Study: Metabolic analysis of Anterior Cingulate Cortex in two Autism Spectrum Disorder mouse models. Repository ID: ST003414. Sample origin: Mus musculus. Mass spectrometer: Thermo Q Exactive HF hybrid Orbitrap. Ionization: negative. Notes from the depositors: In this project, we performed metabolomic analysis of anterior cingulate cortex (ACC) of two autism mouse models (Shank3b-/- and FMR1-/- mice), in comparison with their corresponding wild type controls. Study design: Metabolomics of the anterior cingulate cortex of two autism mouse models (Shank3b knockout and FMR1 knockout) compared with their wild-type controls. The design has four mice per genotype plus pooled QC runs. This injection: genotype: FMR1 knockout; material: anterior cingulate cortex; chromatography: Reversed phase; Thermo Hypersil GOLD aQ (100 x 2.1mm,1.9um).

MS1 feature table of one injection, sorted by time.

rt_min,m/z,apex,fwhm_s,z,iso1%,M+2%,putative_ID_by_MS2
12.09,431.172,1.5e6,5,1,25,5,
12.09,116.929,1.5e7,101,-,-,-,
12.11,157.124,3.5e7,4,1,9,-,
12.21,223.029,4.6e6,4,-,-,-,
12.21,239.060,2.2e6,4,-,-,-,
12.24,218.032,7.0e6,14,-,-,-,
12.24,174.952,1.8e6,28,-,-,-,
12.25,217.035,3.4e6,18,-,-,-,
12.25,233.044,1.3e6,14,-,-,-,
12.26,232.047,1.6e6,13,-,-,-,
12.27,115.921,3.5e7,131,-,-,-,
12.27,219.028,5.8e6,13,-,-,-,
12.27,158.940,5.2e6,12,-,-,-,
12.27,116.921,4.0e6,286,-,-,-,
12.27,132.924,3.1e6,8,-,-,-,
12.68,473.219,3.4e7,5,1,29,5,
12.68,216.854,7.0e6,120,-,-,-,
12.68,262.039,3.3e6,203,-,-,-,
12.69,204.943,2.1e6,118,-,-,-,
12.69,220.027,1.4e6,229,-,-,-,
12.73,171.140,9.6e6,4,1,10,-,
12.73,217.854,1.5e6,123,-,-,-,
12.74,179.108,2.6e6,7,1,12,-,
12.80,279.197,8.1e6,3,1,17,2,FA 17:3;O; C17H28O3 [M-H]-
12.81,235.171,4.7e6,4,1,16,1,
12.82,257.177,2.3e6,4,1,15,-,
12.87,313.239,6.8e6,4,1,19,2,C18H33O4-
12.88,335.224,1.5e6,4,1,23,-,
12.97,282.208,2.4e6,16,1,19,-,
12.97,277.145,1.9e6,3,1,17,-,C16H21O4-
13.00,269.213,4.7e6,4,1,16,2,C16H29O3-
13.02,315.255,2.7e6,3,1,18,2,
13.11,261.042,2.0e6,200,-,-,-,
13.12,263.035,2.2e6,199,-,-,-,
13.12,306.046,1.5e6,117,-,-,-,
13.18,271.229,2.2e6,5,1,19,-,
13.19,269.213,1.6e6,4,1,18,-,
13.21,315.255,3.7e6,4,1,20,2,
13.22,160.936,8.3e6,4,-,-,-,
13.23,185.155,4.5e6,3,1,11,-,
13.25,293.213,1.5e6,4,1,19,-,
13.26,233.155,3.5e6,4,1,17,-,
13.31,160.936,8.1e6,6,-,-,-,
13.31,269.213,2.3e6,4,1,18,-,C16H29O3-
13.31,241.182,1.5e6,3,1,16,-,C14H25O3-
13.33,317.213,2.8e6,4,1,22,-,
13.33,341.213,1.4e6,4,1,25,-,C22H29O3-
13.35,295.229,8.4e6,5,1,19,2,
13.35,160.936,8.4e6,24,-,-,-,
13.40,243.197,1.7e6,3,1,16,-,
13.42,343.229,3.1e6,9,1,27,4,
13.45,269.213,2.7e6,4,1,19,-,C16H29O3-
13.57,283.229,1.4e6,4,1,18,-,
13.58,319.228,2.4e7,4,1,22,3,FA 20:4;O; C20H32O3 [M-H]-
13.59,250.146,1.2e7,4,1,13,1,
13.59,271.228,1.8e6,3,1,20,-,
13.61,269.213,4.2e6,5,1,18,-,C16H29O3-
13.62,295.229,7.4e6,4,1,19,2,C18H31O3-
13.64,265.149,6.6e7,3,1,12,4,
13.64,365.074,7.6e6,3,1,21,5,
13.64,249.187,2.4e6,6,1,18,-,C16H25O2-
13.64,397.079,1.8e6,5,1,23,4,
13.65,199.171,1.4e8,4,1,13,-,
13.65,297.154,1.4e7,5,1,17,5,
13.65,243.197,2.4e6,4,1,15,-,
13.65,521.371,1.6e6,4,1,35,-,
13.69,297.244,1.4e7,5,1,19,2,
13.70,354.266,1.5e6,5,1,21,-,
13.70,294.245,1.5e6,5,1,21,-,
13.73,271.229,2.4e6,4,1,18,-,C16H31O3-
13.75,343.229,1.4e6,5,1,24,-,
13.76,160.936,7.8e6,5,-,-,-,
13.76,356.281,4.1e6,6,1,23,3,
13.79,269.213,8.6e6,4,1,17,-,C16H29O3-
13.84,317.213,2.5e6,4,1,22,-,
13.86,319.229,4.1e6,4,1,23,-,
13.89,271.228,5.1e6,4,1,18,-,C16H31O3-
13.89,225.187,4.9e6,8,1,15,-,
13.90,309.175,3.9e7,4,1,15,2,
13.90,409.100,3.2e6,4,1,23,-,
13.90,249.187,2.0e6,5,1,17,-,
13.91,205.160,6.8e6,5,1,13,-,
13.93,299.260,4.5e6,4,1,19,-,
13.94,411.095,1.1e7,5,1,26,5,
13.94,160.936,7.6e6,21,-,-,-,
13.96,311.169,8.2e7,5,1,18,4,
13.97,343.229,1.6e6,5,1,25,-,
13.99,297.244,1.3e7,4,1,18,2,C18H33O3-
14.00,213.187,1.1e7,3,1,13,-,
14.02,353.201,3.3e7,3,1,17,4,
14.02,269.213,1.4e7,4,1,17,2,C16H29O3-
14.02,453.127,2.6e6,3,1,22,-,
14.02,275.169,1.5e6,5,1,15,-,
14.02,323.172,1.3e6,16,1,18,-,
14.03,275.202,2.3e6,5,1,19,-,
14.05,295.229,5.6e6,6,1,19,-,
14.08,397.227,1.9e7,4,1,19,3,
14.08,497.154,1.7e6,6,-,-,-,
14.09,271.228,8.2e6,5,1,17,-,C16H31O3-
14.12,441.254,1.0e7,5,1,22,5,
14.14,251.202,3.3e6,5,1,18,-,
14.15,485.280,5.9e6,5,1,23,-,
14.17,529.306,3.5e6,4,1,27,-,C24H49O10S-
14.19,385.308,4.8e6,6,1,23,3,
14.19,573.333,2.1e6,4,1,29,-,
14.22,299.202,1.5e6,5,1,20,-,
14.22,223.029,1.5e6,5,-,-,-,
14.23,325.185,1.2e8,6,1,20,4,C18H29O3S-
14.23,293.180,4.2e7,5,1,14,4,C14H29O4S-
14.23,425.111,1.7e7,6,1,29,5,
14.23,295.228,1.3e7,5,1,20,-,
14.23,239.202,6.8e6,6,1,15,-,
14.23,393.105,4.3e6,5,1,24,5,
14.26,434.238,1.6e6,5,1,27,-,
14.28,619.290,2.4e7,5,1,32,7,
14.28,271.228,1.6e7,5,1,17,-,
14.28,297.244,8.3e6,5,1,20,2,
14.28,341.180,1.6e6,5,1,20,-,C18H29O4S-
14.29,568.269,8.5e7,6,1,31,6,
14.29,410.238,2.5e7,4,1,26,3,
14.29,685.209,3.8e6,6,1,50,13,
14.29,510.163,3.1e6,4,1,34,8,
14.29,684.211,2.1e6,6,-,-,-,
14.29,590.251,1.8e6,6,1,31,-,
14.29,343.141,1.7e6,39,1,28,-,
14.31,227.202,2.1e8,5,1,15,1,
14.31,555.274,1.2e7,5,1,32,7,
14.31,325.218,5.8e6,5,1,28,-,
14.31,549.402,3.5e6,5,1,40,10,
14.32,301.218,2.3e7,5,1,22,2,FA 20:5; C20H30O2 [M-H]-
14.32,411.324,3.7e6,5,1,23,-,C23H43N2O4-
14.32,544.269,2.9e6,5,1,25,-,
14.34,219.176,1.2e7,8,1,15,1,
14.34,531.274,5.4e6,5,1,28,-,
14.35,277.218,3.8e7,5,1,17,2,
14.40,265.218,1.7e6,5,1,19,-,
14.42,552.332,2.8e6,7,1,30,8,
14.45,524.279,1.1e8,6,1,30,5,
14.45,297.244,2.1e7,5,1,19,2,C18H33O3-
14.45,1049.567,1.8e6,4,1,61,-,
14.45,624.205,1.4e6,6,1,45,-,
14.46,253.218,3.5e8,5,1,18,1,
14.46,337.206,2.5e7,5,1,18,-,
14.46,399.170,7.8e6,14,1,23,8,
14.46,575.418,6.9e6,5,1,35,11,
14.46,459.192,3.3e6,13,1,27,12,
14.46,299.260,2.2e6,4,1,19,-,
14.46,437.131,2.2e6,6,1,28,-,
14.46,335.221,1.5e6,5,-,-,-,
14.46,864.488,1.3e6,4,1,51,-,
14.48,339.200,1.2e8,5,1,20,4,
14.48,500.279,4.7e7,5,1,29,5,
14.48,439.126,1.3e7,5,1,30,-,
14.48,342.265,1.6e6,5,1,21,-,
14.49,626.348,1.4e7,5,1,36,7,
14.49,307.229,9.9e6,5,1,20,-,
14.49,362.238,3.4e6,4,-,-,-,
14.49,253.294,1.7e6,5,-,-,-,
14.51,571.290,1.4e7,5,1,28,7,LPI 16:0; C25H49O12P [M-H]-
14.51,271.228,1.8e6,13,-,-,-,
14.51,355.195,1.3e6,5,-,-,-,C19H31O4S-
14.52,476.279,1.3e6,5,1,36,-,LPE 18:2; C23H44NO7P [M-H]-
14.53,602.348,1.3e7,5,1,34,8,
14.53,894.568,2.5e6,4,1,48,-,
14.54,655.475,2.4e7,3,1,47,11,
14.54,433.258,1.2e7,5,1,22,-,
14.54,870.568,6.3e6,4,1,61,15,
14.54,432.262,6.3e6,4,-,-,-,
14.54,663.450,6.2e6,4,1,60,20,
14.54,409.237,5.0e6,4,1,25,-,
14.54,483.274,4.3e6,4,1,29,-,
14.54,522.284,2.5e6,4,1,30,-,
14.54,503.196,1.9e6,4,-,-,-,
14.54,504.195,1.7e6,4,-,-,-,
14.54,329.307,1.6e6,5,-,-,-,
14.54,875.646,1.4e6,4,-,-,-,
14.54,741.428,1.3e6,3,-,-,-,
14.54,707.458,1.3e6,4,1,63,-,
14.55,327.233,2.4e9,4,1,24,3,
14.55,649.434,5.3e7,4,1,49,15,
14.55,283.244,2.4e7,4,1,23,-,C21H31-
14.55,381.232,1.4e7,4,1,19,-,
14.55,427.159,5.9e6,5,1,31,-,
14.55,677.457,5.4e6,4,1,52,-,
14.55,693.441,3.4e6,4,1,66,-,
14.55,325.179,1.6e6,3,-,-,-,
14.55,229.196,1.4e6,4,-,-,-,
14.55,329.295,1.3e6,5,-,-,-,
14.57,509.290,3.8e6,4,1,27,-,
14.57,570.285,1.7e6,5,-,-,-,
14.57,325.190,1.4e6,3,-,-,-,
14.57,631.475,1.2e7,4,1,54,13,
14.57,653.458,3.5e6,4,1,53,-,
14.57,846.568,3.1e6,4,1,59,-,
14.58,241.218,3.8e7,4,1,16,-,
14.58,297.244,4.5e6,5,-,-,-,C18H33O3-
14.58,578.348,2.0e6,5,-,-,-,
14.59,485.284,2.1e7,4,1,30,6,
14.59,480.194,2.1e6,5,-,-,-,
14.59,368.281,1.3e6,4,-,-,-,
